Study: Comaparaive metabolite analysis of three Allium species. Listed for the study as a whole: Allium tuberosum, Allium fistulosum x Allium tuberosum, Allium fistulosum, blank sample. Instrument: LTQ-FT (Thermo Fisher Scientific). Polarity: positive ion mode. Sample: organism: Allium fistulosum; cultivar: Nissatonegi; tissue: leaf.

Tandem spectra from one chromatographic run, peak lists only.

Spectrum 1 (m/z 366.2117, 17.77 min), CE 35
151.049|109 169.120|122 187.028|104 236.209|64 312.267|91 313.094|77 323.082|169 325.062|71 348.270|955 350.860|1000

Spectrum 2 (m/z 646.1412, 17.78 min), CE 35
219.108|83 348.197|1000 350.148|59 436.142|116 437.126|48 471.251|54 514.400|50 558.481|58 627.156|78 628.399|46

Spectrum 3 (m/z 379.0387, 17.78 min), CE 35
310.134|428 311.009|1000

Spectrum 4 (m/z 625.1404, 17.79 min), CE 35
287.197|102 413.240|24 463.072|1000 607.304|41

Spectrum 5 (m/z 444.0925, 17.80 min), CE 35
219.199|71 315.004|61 348.129|1000 380.105|117 425.223|37 425.944|23

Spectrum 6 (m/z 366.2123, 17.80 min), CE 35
151.166|112 169.106|174 186.844|172 312.092|78 323.098|201 330.286|235 348.233|629 349.034|70 350.854|1000 351.912|72

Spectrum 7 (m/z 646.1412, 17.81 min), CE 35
219.112|60 316.210|65 348.146|1000 350.240|81 432.101|84 433.290|51 435.996|105 558.920|49 624.608|52 627.425|76

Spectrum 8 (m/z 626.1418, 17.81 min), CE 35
287.223|88 288.114|56 413.343|107 451.259|49 463.082|745 464.048|1000 550.276|42 593.374|30 607.306|227 608.311|110

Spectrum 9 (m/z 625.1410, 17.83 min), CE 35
287.088|107 463.079|1000

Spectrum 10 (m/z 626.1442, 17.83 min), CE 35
287.119|107 288.125|49 381.268|30 413.203|82 451.269|47 463.067|1000 464.072|730 550.202|52 607.276|158 608.327|65

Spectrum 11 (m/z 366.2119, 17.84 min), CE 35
169.119|370 187.111|118 235.057|97 319.748|110 322.978|84 330.708|399 348.274|676 349.022|171 350.867|1000 352.025|115

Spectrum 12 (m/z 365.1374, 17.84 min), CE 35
191.134|36 235.173|1000 267.105|28 274.956|42 291.156|36 347.024|524 348.964|50 350.005|50 350.910|45 356.247|75

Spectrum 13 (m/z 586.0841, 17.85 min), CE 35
243.003|70 353.980|76 364.057|21 403.066|21 439.010|47 456.998|1000 510.997|92

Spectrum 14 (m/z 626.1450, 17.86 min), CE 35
287.167|80 288.087|63 341.004|50 413.240|94 451.223|59 463.181|733 464.099|1000 550.145|40 607.316|148 608.324|57

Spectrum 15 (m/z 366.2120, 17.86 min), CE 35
151.063|432 169.107|361 186.952|263 235.077|177 236.073|380 313.228|279 319.950|114 348.190|1000 348.919|210 350.854|800

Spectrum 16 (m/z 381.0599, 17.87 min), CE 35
287.074|25 300.142|20 311.967|354 313.034|1000 335.024|80 363.077|24

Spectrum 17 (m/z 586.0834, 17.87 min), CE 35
243.071|74 354.096|76 438.984|44 457.014|1000 511.115|84

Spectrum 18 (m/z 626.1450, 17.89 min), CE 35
287.114|111 288.102|54 341.092|37 413.353|20 463.084|1000 464.096|747 607.142|51 608.169|24

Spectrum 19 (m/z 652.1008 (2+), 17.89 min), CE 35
287.090|254 463.054|1000 501.997|58 502.968|306 624.802|245 678.198|103 679.044|752 840.838|369 964.846|106 1140.949|229

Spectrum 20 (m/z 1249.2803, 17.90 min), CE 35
1249.476|1000

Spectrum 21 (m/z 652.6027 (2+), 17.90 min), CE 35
287.121|219 463.043|1000 464.165|202 503.003|252 624.856|247 678.971|755 680.004|275 840.702|429 841.743|147 1140.868|168

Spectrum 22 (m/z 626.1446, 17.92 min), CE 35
287.118|100 288.110|73 341.016|42 413.240|23 463.107|524 464.085|1000 571.140|21 607.221|30 608.150|28

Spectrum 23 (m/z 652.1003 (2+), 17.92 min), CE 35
287.100|281 463.097|1000 503.113|318 624.928|307 678.157|91 679.089|744 840.813|418 964.944|112 1139.995|112 1140.860|274

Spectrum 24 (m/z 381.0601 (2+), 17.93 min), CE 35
287.146|148 300.153|24 312.046|426 313.038|1000 314.968|23 335.070|344 340.987|29 362.913|57

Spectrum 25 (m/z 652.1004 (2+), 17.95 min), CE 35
287.075|255 463.089|1000 503.049|363 624.863|262 678.009|84 679.100|750 840.161|125 840.946|423 964.877|130 1140.890|226

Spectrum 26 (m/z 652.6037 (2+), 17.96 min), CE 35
287.110|230 463.071|1000 464.076|137 503.017|294 624.923|184 678.980|775 680.068|158 840.833|356 964.860|130 1140.790|212

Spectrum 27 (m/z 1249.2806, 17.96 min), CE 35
449.293|1000

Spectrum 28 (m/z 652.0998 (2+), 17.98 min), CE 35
287.055|253 463.043|1000 503.007|268 624.872|238 677.766|95 678.919|817 839.888|76 840.775|366 964.986|94 1140.754|245

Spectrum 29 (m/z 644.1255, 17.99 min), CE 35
202.009|29 219.090|86 273.173|26 287.059|98 348.085|1000 380.197|28 475.077|30 556.057|44

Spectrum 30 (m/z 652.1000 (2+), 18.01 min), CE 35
287.096|260 463.072|1000 503.118|294 624.905|266 678.069|116 679.036|717 840.097|81 840.808|396 964.916|127 1140.773|227

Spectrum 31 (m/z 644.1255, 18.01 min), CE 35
219.142|84 287.191|59 330.093|26 348.060|1000 474.995|27 556.120|33

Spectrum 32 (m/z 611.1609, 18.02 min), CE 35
195.059|61 287.063|278 397.242|210 398.262|400 399.202|69 437.290|59 448.347|241 449.151|1000 450.197|67 578.197|132

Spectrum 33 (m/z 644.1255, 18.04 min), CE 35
202.167|20 219.175|84 273.060|22 287.136|29 348.093|1000 380.021|20 430.110|21 475.197|20

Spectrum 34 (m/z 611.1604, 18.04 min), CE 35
195.130|51 287.072|203 397.212|186 398.213|440 399.217|56 437.162|58 448.347|233 449.141|1000 450.316|63 578.264|137

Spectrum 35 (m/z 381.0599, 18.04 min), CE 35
287.069|71 311.983|319 312.999|1000 334.978|112 363.205|32

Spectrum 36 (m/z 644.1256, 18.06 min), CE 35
202.078|25 219.183|108 330.186|21 348.102|1000 380.022|24 429.966|45

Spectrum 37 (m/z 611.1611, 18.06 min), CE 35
195.122|61 287.103|233 397.271|214 398.291|469 399.231|86 437.240|51 448.438|333 449.194|1000 450.318|83 578.239|197

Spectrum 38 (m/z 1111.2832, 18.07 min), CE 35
607.268|330 981.759|373 1050.575|463 1052.561|356 1078.898|531 1093.721|1000

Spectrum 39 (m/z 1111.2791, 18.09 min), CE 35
530.149|346 536.146|1000 992.578|441 1051.564|476 1052.650|951 1053.673|124 1057.441|609

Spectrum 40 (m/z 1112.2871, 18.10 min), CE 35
787.038|280 1005.795|338 1049.601|279 1053.421|1000 1054.589|136 1093.713|265

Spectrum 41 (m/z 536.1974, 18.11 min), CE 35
177.103|199 195.184|158 281.019|225 324.889|577 348.089|1000 350.157|614 380.151|164 489.948|178 518.304|451 519.146|154

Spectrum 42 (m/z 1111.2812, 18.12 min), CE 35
463.105|658 613.531|273 778.167|368 873.276|72 962.894|1000 981.603|446 1052.937|308 1092.775|240

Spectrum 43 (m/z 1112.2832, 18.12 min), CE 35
756.479|442 774.763|302 825.135|264 1053.179|358 1053.799|1000

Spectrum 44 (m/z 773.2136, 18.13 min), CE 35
287.169|707 449.117|1000 544.643|81 593.062|217 596.997|108 610.998|494 692.202|123 712.775|135 729.773|95 755.112|101

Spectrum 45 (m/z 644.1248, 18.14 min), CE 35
202.066|20 219.139|129 273.066|23 283.019|57 337.095|24 348.059|1000 380.116|35 411.959|54 430.089|158 514.974|30

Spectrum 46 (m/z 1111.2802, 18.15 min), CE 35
629.102|823 631.020|391 915.381|896 963.772|308 1024.529|347 1053.688|1000 1093.710|374

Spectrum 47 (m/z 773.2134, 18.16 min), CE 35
287.118|715 431.307|53 448.461|40 449.131|1000 491.055|36 509.003|29 593.067|97 611.033|872 737.432|55 754.935|48

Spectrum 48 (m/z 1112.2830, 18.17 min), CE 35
686.341|804 859.864|550 1053.698|1000 1084.939|311 1093.856|368

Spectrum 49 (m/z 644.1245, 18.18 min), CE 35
219.119|106 265.973|46 283.024|107 336.995|47 348.103|1000 380.137|29 412.046|123 430.054|265 515.034|81 625.840|49

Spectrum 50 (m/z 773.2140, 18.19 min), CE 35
287.185|729 329.259|62 431.078|50 449.115|1000 491.160|62 556.908|58 575.444|31 593.013|160 597.101|79 610.954|1000

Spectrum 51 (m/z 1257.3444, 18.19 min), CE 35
546.321|1000

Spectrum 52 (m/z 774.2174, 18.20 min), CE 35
287.074|396 288.107|355 449.064|410 450.156|1000 492.121|86 594.154|88 597.193|83 611.300|647 612.138|807 715.147|98

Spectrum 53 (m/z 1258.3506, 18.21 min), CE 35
463.215|1000 898.204|204 1092.189|190 1094.636|142

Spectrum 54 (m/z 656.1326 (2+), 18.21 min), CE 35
287.097|627 463.093|1000 567.842|279 574.793|493 678.042|176 841.090|187 849.153|481 973.094|152 987.114|304 1149.007|282

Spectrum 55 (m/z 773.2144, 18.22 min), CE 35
287.125|691 329.154|46 431.104|47 449.150|1000 491.203|142 545.148|31 557.131|43 593.184|203 597.003|74 610.931|967

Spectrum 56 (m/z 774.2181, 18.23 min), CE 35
287.099|713 288.204|46 329.241|33 449.077|1000 450.177|100 490.974|74 545.293|29 593.253|131 610.913|1000 612.087|119

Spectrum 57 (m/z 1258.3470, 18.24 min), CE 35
1186.087|581 1239.474|1000

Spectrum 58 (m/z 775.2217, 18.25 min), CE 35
287.019|885 288.100|276 289.122|362 431.053|220 449.041|570 450.232|683 451.202|915 612.194|404 613.071|1000 631.373|214

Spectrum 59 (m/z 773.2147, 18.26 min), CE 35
287.122|692 382.905|28 431.056|39 449.131|988 491.116|103 575.128|29 593.037|133 597.032|28 611.002|1000 754.965|36

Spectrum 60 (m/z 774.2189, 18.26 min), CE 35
287.031|758 288.118|60 431.208|40 449.076|850 450.167|143 491.071|82 593.149|187 594.172|38 610.998|1000 612.120|151

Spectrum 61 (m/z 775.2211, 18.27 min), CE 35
287.168|462 288.120|305 289.103|292 449.159|370 450.079|267 451.149|523 577.097|116 595.087|183 611.819|270 612.995|1000

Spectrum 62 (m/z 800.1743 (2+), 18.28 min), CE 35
287.143|207 449.165|357 610.692|198 611.569|53 772.836|824 826.131|238 827.146|1000 1150.023|67 1274.145|66 1275.003|37

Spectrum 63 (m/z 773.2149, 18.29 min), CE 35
287.165|867 329.207|68 448.515|45 449.133|1000 491.223|47 515.075|27 593.061|194 610.986|815

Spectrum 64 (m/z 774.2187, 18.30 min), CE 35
287.068|761 288.133|67 329.144|69 449.060|979 450.160|120 491.116|85 593.090|181 610.346|68 610.960|1000 612.127|132

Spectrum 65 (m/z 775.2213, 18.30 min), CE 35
287.065|269 288.241|161 289.117|266 449.218|220 450.267|385 451.271|408 594.419|141 610.838|315 611.996|233 613.089|1000

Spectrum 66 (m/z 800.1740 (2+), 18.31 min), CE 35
287.098|236 449.068|412 575.748|79 610.822|235 611.746|61 772.861|969 825.964|517 827.070|1000 1149.763|75 1273.807|73

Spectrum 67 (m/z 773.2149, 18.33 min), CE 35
287.136|788 329.063|129 431.072|41 449.057|924 491.163|82 545.214|30 593.152|317 597.090|69 610.477|84 611.093|1000

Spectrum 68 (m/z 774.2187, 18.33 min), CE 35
287.089|776 288.294|114 329.166|47 449.034|1000 450.117|301 491.172|65 593.148|173 594.083|55 610.922|964 612.068|277

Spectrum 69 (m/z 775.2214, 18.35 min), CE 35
287.059|217 288.018|221 448.964|158 450.993|280 492.539|257 610.786|250 611.999|355 612.924|1000 702.066|159 757.119|272

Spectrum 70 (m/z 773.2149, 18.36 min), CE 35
287.044|795 328.963|30 431.127|22 449.041|1000 491.146|29 593.202|77 597.330|26 610.446|69 611.103|623

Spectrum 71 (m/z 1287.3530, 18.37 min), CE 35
1111.012|1000

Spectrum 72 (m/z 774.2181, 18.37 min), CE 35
287.019|904 288.145|669 330.326|128 448.948|814 450.095|880 593.261|333 594.165|201 598.454|110 610.953|393 612.069|1000

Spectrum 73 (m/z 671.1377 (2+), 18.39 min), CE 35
287.148|862 339.098|250 463.100|1000 501.910|296 583.122|209 589.721|584 841.023|480 879.043|430 1016.966|448 1179.101|326

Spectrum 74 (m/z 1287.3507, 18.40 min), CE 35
949.306|1000

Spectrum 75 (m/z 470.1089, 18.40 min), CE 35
211.009|42 251.045|511 340.907|407 380.098|1000 394.997|36

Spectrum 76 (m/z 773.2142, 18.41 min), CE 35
287.103|818 431.138|107 449.083|1000 544.977|30 592.921|46 597.232|51 610.970|983 727.257|29 743.113|40 755.292|33

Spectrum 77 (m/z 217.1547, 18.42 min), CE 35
88.121|345 171.133|100 200.147|1000

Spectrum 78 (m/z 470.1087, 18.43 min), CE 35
211.118|51 251.072|495 340.910|422 380.116|1000 394.968|31

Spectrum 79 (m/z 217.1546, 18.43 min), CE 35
71.164|21 88.188|337 171.084|85 200.114|1000

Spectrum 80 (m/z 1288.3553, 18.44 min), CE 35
600.171|528 870.932|1000

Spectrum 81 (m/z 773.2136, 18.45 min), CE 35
287.097|933 329.141|178 449.067|1000 593.249|231 597.121|189 610.847|973 614.631|181 654.292|128 755.390|111 760.171|154

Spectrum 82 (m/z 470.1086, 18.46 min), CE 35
211.048|40 251.078|559 340.978|411 380.035|1000 394.988|35

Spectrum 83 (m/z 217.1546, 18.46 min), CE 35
88.165|341 171.077|82 200.120|1000

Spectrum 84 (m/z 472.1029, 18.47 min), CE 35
251.059|492 252.111|187 253.056|435 340.924|95 342.065|246 342.973|565 380.027|609 381.099|358 382.095|1000 397.082|57

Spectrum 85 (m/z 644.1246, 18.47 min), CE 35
217.124|132 265.962|323 282.937|599 337.013|282 348.121|476 380.059|235 412.026|697 430.094|1000 514.993|422 626.152|146

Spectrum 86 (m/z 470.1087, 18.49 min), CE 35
211.149|39 251.137|511 340.947|393 380.030|1000 395.057|32 396.140|25 451.980|21

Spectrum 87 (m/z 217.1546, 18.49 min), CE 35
88.113|346 171.157|85 200.139|1000

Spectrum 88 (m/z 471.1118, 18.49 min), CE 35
211.105|30 251.052|407 252.052|333 340.920|281 341.925|345 380.082|451 381.078|1000 395.953|49

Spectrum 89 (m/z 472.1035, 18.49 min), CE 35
251.068|382 252.119|149 253.169|446 340.925|90 341.987|185 342.970|531 380.017|545 381.079|339 382.023|1000 397.168|57

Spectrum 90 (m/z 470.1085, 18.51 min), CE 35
211.080|38 251.144|513 340.906|373 380.040|1000 395.054|33 452.050|26

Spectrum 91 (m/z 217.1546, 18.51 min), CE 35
171.196|82 200.136|1000

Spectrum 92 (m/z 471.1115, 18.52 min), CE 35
211.158|28 212.137|22 251.092|309 252.085|381 340.862|147 342.002|378 380.083|294 381.064|1000 396.069|43 452.900|39

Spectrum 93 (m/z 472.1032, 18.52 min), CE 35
251.070|443 252.122|198 253.123|468 340.976|107 341.966|245 343.018|610 380.073|598 381.185|568 382.118|1000 397.030|72

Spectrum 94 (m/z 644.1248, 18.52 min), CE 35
218.949|142 265.973|235 283.042|575 337.118|199 348.111|396 380.066|221 412.082|704 430.009|1000 514.979|442 625.923|241

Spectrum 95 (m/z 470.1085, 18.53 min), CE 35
211.101|30 251.066|483 340.937|410 380.035|1000 395.082|36

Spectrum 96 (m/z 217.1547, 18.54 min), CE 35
88.120|339 171.191|91 200.154|1000

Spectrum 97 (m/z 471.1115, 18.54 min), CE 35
211.114|35 251.044|397 252.056|341 340.907|256 341.935|375 380.091|388 381.074|1000 395.043|26 396.063|40 453.136|41

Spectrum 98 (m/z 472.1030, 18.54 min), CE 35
251.077|466 252.061|216 253.125|419 340.965|106 341.977|270 342.954|530 380.102|542 381.106|618 382.104|1000 397.039|56

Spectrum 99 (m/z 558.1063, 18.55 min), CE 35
321.087|848 339.044|619 380.121|110 393.084|156 428.956|1000 462.167|180 467.984|472 468.976|312 471.499|281 483.089|304

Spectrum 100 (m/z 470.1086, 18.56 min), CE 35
211.123|35 251.157|468 340.858|383 380.045|1000 395.023|45 451.909|21
